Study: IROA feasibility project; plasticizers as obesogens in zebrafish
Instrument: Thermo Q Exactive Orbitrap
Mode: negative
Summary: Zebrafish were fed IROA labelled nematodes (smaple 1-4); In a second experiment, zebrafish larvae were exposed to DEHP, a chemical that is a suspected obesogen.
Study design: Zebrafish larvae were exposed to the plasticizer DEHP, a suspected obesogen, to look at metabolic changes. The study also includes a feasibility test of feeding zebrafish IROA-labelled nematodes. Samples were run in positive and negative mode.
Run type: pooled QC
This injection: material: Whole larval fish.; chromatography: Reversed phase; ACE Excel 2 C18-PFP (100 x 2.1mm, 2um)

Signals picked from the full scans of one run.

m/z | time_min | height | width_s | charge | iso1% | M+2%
185.094 | 0.68 | 1.5e5 | 1 | - | - | -
160.842 | 0.68 | 4.8e6 | 2 | - | - | -
183.991 | 0.68 | 2.9e5 | 5 | - | - | -
158.847 | 0.68 | 2.8e5 | 2 | - | - | -
102.956 | 0.68 | 2.4e5 | 1 | - | - | -
188.995 | 0.68 | 2.1e5 | 1 | - | - | -
180.982 | 0.68 | 1.6e5 | 1 | - | - | -
222.967 | 0.68 | 1.6e5 | 1 | - | - | -
166.833 | 0.68 | 1.5e5 | 2 | - | - | -
128.968 | 0.68 | 1.5e5 | 1 | - | - | -
162.839 | 0.68 | 4.2e6 | 2 | - | - | -
164.836 | 0.68 | 1.2e6 | 2 | - | - | -
204.906 | 0.68 | 3.2e5 | 1 | - | - | -
136.981 | 0.68 | 2.8e5 | 1 | - | - | -
206.903 | 0.68 | 2.1e5 | 1 | - | - | -
178.965 | 0.68 | 2.0e5 | 1 | - | - | -
214.934 | 0.68 | 1.9e5 | 1 | - | - | -
202.910 | 0.68 | 1.8e5 | 1 | - | - | -
212.938 | 0.68 | 1.6e5 | 1 | - | - | -
197.807 | 0.69 | 8.2e6 | 4 | 1 | 3 | 50
195.810 | 0.69 | 7.1e6 | 4 | 1 | 2 | -
76.954 | 0.69 | 2.4e6 | 1 | - | - | -
78.951 | 0.69 | 1.7e6 | 1 | - | - | -
130.973 | 0.69 | 1.3e6 | 1 | 1 | 3 | 31
201.802 | 0.69 | 8.6e5 | 4 | - | - | -
120.936 | 0.69 | 7.4e5 | 1 | - | - | -
118.939 | 0.69 | 7.2e5 | 1 | - | - | -
193.816 | 0.69 | 4.4e5 | 2 | - | - | -
96.960 | 0.69 | 4.2e5 | 3 | - | - | -
227.069 | 0.69 | 3.0e5 | 2 | - | - | -
122.933 | 0.69 | 2.5e5 | 1 | - | - | -
245.024 | 0.69 | 2.0e5 | 2 | - | - | -
134.913 | 0.69 | 1.7e5 | 1 | - | - | -
75.953 | 0.69 | 1.6e5 | 1 | - | - | -
136.910 | 0.69 | 1.6e5 | 2 | - | - | -
221.060 | 0.69 | 7.1e5 | 2 | 1 | 21 | -
239.017 | 0.69 | 4.8e5 | 2 | 1 | 11 | -
154.062 | 0.69 | 4.5e5 | 2 | 1 | 7 | -
220.010 | 0.69 | 1.8e5 | 2 | - | - | -
167.989 | 0.69 | 1.5e5 | 2 | - | - | -
220.939 | 0.70 | 1.5e6 | 2 | 1 | 6 | 4
92.928 | 0.70 | 5.7e5 | 3 | - | - | -
165.992 | 0.70 | 4.3e5 | 2 | - | - | -
94.924 | 0.70 | 3.9e5 | 4 | - | - | -
174.015 | 0.70 | 3.2e5 | 2 | - | - | -
104.035 | 0.70 | 2.8e5 | 2 | 1 | 3 | -
168.078 | 0.70 | 1.8e5 | 3 | 1 | 14 | -
221.070 | 0.70 | 4.3e6 | 2 | 1 | 7 | 36
173.104 | 0.70 | 5.5e5 | 2 | 1 | 7 | -
220.064 | 0.70 | 4.5e5 | 2 | - | - | -
209.081 | 0.70 | 4.1e5 | 2 | 1 | 8 | 32
298.916 | 0.70 | 2.4e5 | 2 | 1 | 12 | -
124.008 | 0.70 | 3.2e6 | 2 | 1 | 2 | 5
80.974 | 0.71 | 3.2e6 | 3 | 1 | 1 | 47
132.030 | 0.71 | 3.7e6 | 2 | 1 | 5 | 1
191.020 | 0.71 | 7.1e6 | 2 | 1 | 7 | 1
225.099 | 0.71 | 2.0e6 | 2 | 1 | 9 | -
197.040 | 0.71 | 6.1e5 | 2 | - | - | -
156.896 | 0.71 | 2.7e5 | 3 | - | - | -
111.009 | 0.71 | 2.6e5 | 2 | 1 | 4 | -
144.869 | 0.71 | 2.0e5 | 3 | - | - | -
189.988 | 0.71 | 1.5e5 | 3 | - | - | -
146.867 | 0.72 | 1.9e5 | 3 | - | - | -
250.954 | 0.72 | 2.5e6 | 2 | 1 | 7 | 31
232.988 | 0.72 | 1.1e6 | 3 | 1 | 7 | 2
232.974 | 0.72 | 4.9e5 | 2 | 1 | 6 | -
154.898 | 0.72 | 4.2e5 | 3 | - | - | -
286.931 | 0.72 | 3.1e5 | 2 | 1 | 8 | 67
256.975 | 0.72 | 2.3e5 | 2 | - | - | -
118.051 | 0.72 | 7.5e5 | 2 | 1 | 5 | -
304.972 | 0.73 | 1.2e6 | 3 | 1 | 10 | 3
217.016 | 0.73 | 4.9e5 | 2 | 1 | 7 | -
166.027 | 0.73 | 1.9e5 | 2 | - | - | -
132.995 | 0.73 | 1.1e6 | 3 | 1 | 3 | 1
146.946 | 0.73 | 3.0e5 | 5 | - | - | -
326.955 | 0.73 | 2.2e5 | 2 | 1 | 11 | -
177.002 | 0.74 | 9.6e5 | 2 | 1 | 3 | 4
204.980 | 0.74 | 7.8e5 | 4 | 1 | 5 | 2
176.005 | 0.74 | 4.8e5 | 2 | - | - | -
114.984 | 0.74 | 4.3e5 | 2 | - | - | -
131.998 | 0.74 | 2.6e5 | 3 | - | - | -
203.983 | 0.74 | 2.0e5 | 4 | - | - | -
202.998 | 0.74 | 1.9e6 | 2 | - | - | -
202.002 | 0.74 | 1.4e6 | 2 | - | - | -
201.005 | 0.74 | 3.2e5 | 2 | - | - | -
276.995 | 0.74 | 1.7e5 | 2 | 1 | 12 | -
247.004 | 0.75 | 3.8e5 | 2 | 1 | 8 | 9
246.008 | 0.75 | 3.7e5 | 2 | - | - | -
204.994 | 0.75 | 3.1e5 | 2 | - | - | -
130.051 | 0.75 | 3.0e5 | 3 | 1 | 5 | -
164.927 | 0.75 | 2.4e5 | 3 | - | - | -
245.012 | 0.75 | 1.5e5 | 2 | - | - | -
146.046 | 0.75 | 2.4e6 | 2 | 1 | 6 | 1
203.998 | 0.75 | 1.8e5 | 2 | 1 | 16 | -
102.956 | 0.75 | 1.5e5 | 5 | - | - | -
239.115 | 0.75 | 1.3e6 | 2 | 1 | 11 | 1
190.999 | 0.75 | 1.6e5 | 2 | - | - | -
105.017 | 0.76 | 1.7e5 | 2 | - | - | -
174.088 | 0.77 | 1.7e6 | 3 | 1 | 8 | -
131.082 | 0.77 | 4.9e5 | 2 | 1 | 5 | -
146.966 | 0.77 | 1.6e5 | 3 | - | - | -
242.076 | 0.78 | 1.6e5 | 3 | 1 | 8 | -
126.905 | 0.79 | 2.1e5 | 2 | - | - | -
89.075 | 0.80 | 1.5e5 | 1 | - | - | -
160.061 | 0.89 | 1.7e6 | 2 | 1 | 7 | 1
201.069 | 0.89 | 1.9e5 | 3 | - | - | -
133.081 | 0.90 | 7.6e5 | 2 | 1 | 5 | -
91.059 | 0.90 | 3.1e5 | 2 | 1 | 4 | -
174.956 | 0.94 | 1.3e6 | 63 | - | - | -
112.985 | 0.94 | 1.6e6 | 64 | - | - | -
146.961 | 0.94 | 2.2e5 | 63 | - | - | -
89.075 | 0.95 | 1.6e5 | 2 | - | - | -
88.965 | 0.95 | 1.5e5 | 3 | - | - | -
267.047 | 1.03 | 1.9e6 | 3 | 1 | 10 | 9
289.029 | 1.03 | 2.6e5 | 3 | 1 | 10 | 8
220.939 | 1.03 | 5.0e5 | 61 | 1 | 7 | -
134.028 | 1.03 | 2.3e5 | 3 | 1 | 3 | -
357.042 | 1.03 | 2.0e5 | 3 | 1 | 12 | 14
88.965 | 1.07 | 1.5e5 | 8 | - | - | -
89.075 | 1.12 | 2.0e5 | 2 | - | - | -
88.899 | 1.12 | 1.5e5 | 2 | - | - | -
89.024 | 1.21 | 1.3e6 | 3 | 1 | 3 | -
157.011 | 1.21 | 2.3e5 | 3 | 1 | 3 | -
88.004 | 1.25 | 2.5e5 | 36 | - | - | -
88.965 | 1.29 | 1.5e5 | 6 | - | - | -
85.004 | 1.32 | 4.8e5 | 35 | - | - | -
72.992 | 1.32 | 3.1e5 | 69 | - | - | -
89.075 | 1.32 | 2.0e5 | 2 | - | - | -
100.004 | 1.34 | 5.5e5 | 68 | - | - | -
89.075 | 1.37 | 1.7e5 | 2 | - | - | -
148.044 | 1.39 | 7.9e5 | 3 | 1 | 5 | 5
216.030 | 1.39 | 1.5e5 | 3 | 1 | 5 | -
89.010 | 1.40 | 1.6e5 | 30 | - | - | -
156.975 | 1.41 | 4.1e5 | 63 | - | - | -
172.940 | 1.43 | 1.8e5 | 63 | - | - | -
89.075 | 1.48 | 1.5e5 | 2 | - | - | -
88.965 | 1.51 | 1.5e5 | 10 | - | - | -
218.946 | 1.58 | 2.5e5 | 63 | - | - | -
88.965 | 1.61 | 1.6e5 | 5 | - | - | -
306.926 | 1.62 | 5.9e5 | 64 | - | - | -
89.009 | 1.67 | 1.6e5 | 13 | - | - | -
110.970 | 1.71 | 9.7e5 | 65 | - | - | -
312.942 | 1.71 | 1.6e5 | 63 | - | - | -
96.969 | 1.71 | 3.0e5 | 68 | - | - | -
90.992 | 1.72 | 3.3e5 | 68 | - | - | -
89.075 | 1.72 | 1.8e5 | 2 | - | - | -
228.959 | 1.72 | 2.0e5 | 64 | - | - | -
262.935 | 1.73 | 2.4e5 | 63 | - | - | -
200.965 | 1.74 | 1.6e6 | 65 | - | - | -
116.983 | 1.75 | 3.3e6 | 68 | - | - | -
128.035 | 1.77 | 1.7e5 | 4 | - | - | -
88.965 | 1.80 | 1.5e5 | 8 | - | - | -
302.996 | 1.81 | 1.1e6 | 2 | 1 | 9 | -
318.962 | 1.81 | 1.5e5 | 2 | - | - | -
213.001 | 1.81 | 3.7e5 | 2 | - | - | -
259.007 | 1.81 | 3.3e5 | 2 | - | - | -
274.971 | 1.81 | 2.4e5 | 2 | - | - | -
91.003 | 1.82 | 2.6e6 | 108 | - | - | -
420.994 | 1.82 | 3.1e5 | 7 | - | - | -
217.015 | 1.82 | 2.4e5 | 2 | - | - | -
408.956 | 1.82 | 1.7e5 | 2 | - | - | -
90.018 | 1.83 | 2.0e5 | 1 | - | - | -
635.003 | 1.84 | 1.8e5 | 5 | - | - | -
405.027 | 1.84 | 6.3e6 | 5 | - | - | -
411.049 | 1.84 | 1.2e6 | 5 | - | - | -
613.019 | 1.84 | 9.4e5 | 5 | - | - | -
390.037 | 1.84 | 3.8e5 | 4 | - | - | -
234.984 | 1.84 | 1.8e5 | 6 | - | - | -
111.009 | 1.85 | 1.7e7 | 4 | 1 | 5 | -
87.008 | 1.85 | 2.9e6 | 4 | - | - | -
118.998 | 1.85 | 5.9e5 | 332 | - | - | -
207.014 | 1.85 | 4.6e5 | 3 | - | - | -
147.030 | 1.85 | 3.7e5 | 4 | - | - | -
90.018 | 1.85 | 2.5e5 | 1 | - | - | -
198.044 | 1.85 | 1.8e5 | 4 | - | - | -
199.044 | 1.85 | 7.9e5 | 4 | - | - | -
154.998 | 1.85 | 3.0e5 | 3 | - | - | -
406.031 | 1.85 | 8.9e5 | 5 | - | - | -
179.029 | 1.85 | 4.5e5 | 4 | - | - | -
134.036 | 1.85 | 1.5e5 | 3 | - | - | -
391.032 | 1.85 | 1.6e6 | 4 | 1 | 16 | -
90.018 | 1.85 | 2.4e5 | 2 | - | - | -
191.020 | 1.86 | 4.6e8 | 4 | 1 | 7 | 2
197.039 | 1.86 | 4.5e7 | 4 | - | - | -
173.009 | 1.86 | 5.2e6 | 4 | 1 | 7 | 1
116.025 | 1.86 | 1.7e6 | 4 | - | - | -
85.029 | 1.86 | 1.0e6 | 4 | - | - | -
129.019 | 1.86 | 1.9e6 | 4 | - | - | -
196.035 | 1.86 | 1.1e6 | 4 | - | - | -
426.962 | 1.86 | 3.8e5 | 4 | - | - | -
397.051 | 1.86 | 2.8e5 | 4 | - | - | -
407.033 | 1.86 | 3.2e5 | 4 | - | - | -
130.998 | 1.86 | 2.2e5 | 4 | - | - | -
614.021 | 1.87 | 2.1e5 | 5 | - | - | -
625.056 | 1.87 | 1.7e5 | 2 | - | - | -
619.038 | 1.87 | 5.8e5 | 5 | - | - | -
191.292 | 1.88 | 1.0e6 | 2 | - | - | -
190.741 | 1.88 | 7.9e5 | 2 | - | - | -
436.967 | 1.88 | 2.0e5 | 2 | - | - | -
191.295 | 1.88 | 1.2e6 | 1 | - | - | -
